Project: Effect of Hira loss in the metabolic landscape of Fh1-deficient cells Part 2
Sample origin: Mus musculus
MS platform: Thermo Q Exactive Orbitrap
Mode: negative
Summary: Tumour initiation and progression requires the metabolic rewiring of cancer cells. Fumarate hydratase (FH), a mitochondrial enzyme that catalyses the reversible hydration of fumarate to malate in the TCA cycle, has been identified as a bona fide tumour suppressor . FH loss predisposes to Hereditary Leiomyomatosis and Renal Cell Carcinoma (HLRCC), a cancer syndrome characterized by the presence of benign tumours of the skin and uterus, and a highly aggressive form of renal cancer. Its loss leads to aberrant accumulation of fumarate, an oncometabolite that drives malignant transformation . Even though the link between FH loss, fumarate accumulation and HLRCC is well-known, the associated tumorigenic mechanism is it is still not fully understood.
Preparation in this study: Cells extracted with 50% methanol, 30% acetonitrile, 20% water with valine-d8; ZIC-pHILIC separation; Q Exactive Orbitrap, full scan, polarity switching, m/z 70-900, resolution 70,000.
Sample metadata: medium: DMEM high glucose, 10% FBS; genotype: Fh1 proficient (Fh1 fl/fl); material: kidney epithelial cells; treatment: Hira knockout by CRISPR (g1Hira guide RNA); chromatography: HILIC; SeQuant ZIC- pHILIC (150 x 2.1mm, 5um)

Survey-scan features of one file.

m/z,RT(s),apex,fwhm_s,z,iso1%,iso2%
243.028,717,9.3e4,9,-,-,-
232.011,718,5.0e5,16,-,-,-
839.094,718,3.0e5,11,1,31,-
290.100,718,1.6e5,8,-,-,-
273.039,718,1.1e5,11,-,-,-
298.070,718,7.8e4,8,-,-,-
315.013,719,2.8e5,8,-,-,-
194.997,719,1.8e5,9,-,-,-
145.007,719,9.4e4,8,-,-,-
861.075,719,8.2e4,11,-,-,-
443.099,719,7.4e4,11,-,-,-
99.009,721,4.2e5,10,-,-,-
219.187,721,9.9e4,14,-,-,-
539.096,721,7.9e4,8,-,-,-
356.051,721,7.6e4,5,-,-,-
73.030,722,7.8e5,6,-,-,-
244.940,722,9.2e4,6,-,-,-
166.996,722,9.0e4,8,-,-,-
378.032,722,7.0e4,5,-,-,-
253.050,722,6.9e4,8,-,-,-
375.034,723,2.9e5,8,-,-,-
536.096,723,1.3e5,8,-,-,-
637.059,723,1.2e5,9,-,-,-
260.089,724,8.1e5,9,1,9,-
233.078,724,5.5e5,8,1,10,-
347.040,724,2.6e5,9,-,-,-
659.041,724,9.0e4,8,-,-,-
137.001,724,8.5e4,51,-,-,-
637.110,724,7.8e4,6,-,-,-
306.990,726,2.0e5,8,-,-,-
328.059,726,1.8e5,9,-,-,-
140.012,726,1.3e5,9,-,-,-
206.047,726,1.1e5,8,-,-,-
177.040,726,7.8e4,8,-,-,-
100.004,726,7.5e4,20,-,-,-
191.020,727,8.9e5,71,-,-,-
73.029,727,8.3e5,14,-,-,-
448.005,727,3.6e5,6,-,-,-
219.062,727,3.4e5,6,-,-,-
100.986,727,2.5e5,10,-,-,-
80.917,727,9.3e4,11,-,-,-
200.986,728,6.3e5,7,-,-,-
231.027,728,4.9e5,7,-,-,-
259.022,728,1.5e5,5,-,-,-
545.982,728,1.4e5,5,-,-,-
326.989,729,7.5e5,13,-,-,-
266.968,729,2.6e5,5,-,-,-
329.005,729,2.1e5,4,-,-,-
424.966,729,1.7e5,4,-,-,-
197.895,729,1.4e5,5,-,-,-
194.936,731,8.1e5,5,-,-,-
405.982,731,1.9e5,5,-,-,-
78.955,731,1.5e5,11,-,-,-
308.006,731,1.3e5,9,-,-,-
223.028,731,1.1e5,64,-,-,-
475.989,731,8.2e4,11,-,-,-
432.857,731,8.1e4,11,-,-,-
180.952,731,7.5e4,25,-,-,-
392.905,732,2.9e5,11,-,-,-
490.882,732,1.6e5,19,-,-,-
684.832,733,7.2e5,23,-,-,-
404.054,733,5.2e5,16,-,-,-
880.785,733,1.6e5,8,-,-,-
216.928,734,8.1e5,33,-,-,-
782.809,734,4.3e5,21,-,-,-
236.903,734,4.1e5,10,-,-,-
97.974,734,2.8e5,15,-,-,-
118.952,734,2.6e5,21,-,-,-
840.309,734,2.5e5,6,-,-,-
412.870,734,2.1e5,34,-,-,-
378.013,734,8.4e4,10,-,-,-
398.886,734,7.5e4,26,-,-,-
523.999,736,6.7e5,15,-,-,-
132.946,736,2.3e5,11,-,-,-
136.962,736,8.2e4,26,-,-,-
319.037,737,7.3e5,9,-,-,-
96.959,737,4.9e5,6,-,-,-
194.958,737,3.5e5,10,-,-,-
78.956,737,2.3e5,11,-,-,-
96.982,737,2.3e5,13,-,-,-
246.073,737,2.2e5,9,-,-,-
791.321,737,2.0e5,14,-,-,-
280.036,737,1.7e5,11,-,-,-
732.723,737,1.0e5,11,-,-,-
96.961,738,8.3e5,5,-,-,-
406.035,738,2.7e5,34,-,-,-
194.973,738,2.3e5,11,-,-,-
198.918,738,2.1e5,15,-,-,-
415.846,738,1.4e5,11,-,-,-
420.022,738,1.4e5,13,-,-,-
176.960,739,1.2e5,9,-,-,-
742.334,739,1.1e5,16,-,-,-
131.071,739,1.1e5,38,-,-,-
84.009,741,8.4e5,25,-,-,-
322.045,741,2.5e5,11,-,-,-
96.973,742,7.3e5,16,-,-,-
132.999,742,4.2e5,10,-,-,-
133.007,742,2.6e5,11,-,-,-
132.971,742,1.9e5,11,-,-,-
98.025,743,8.0e5,26,-,-,-
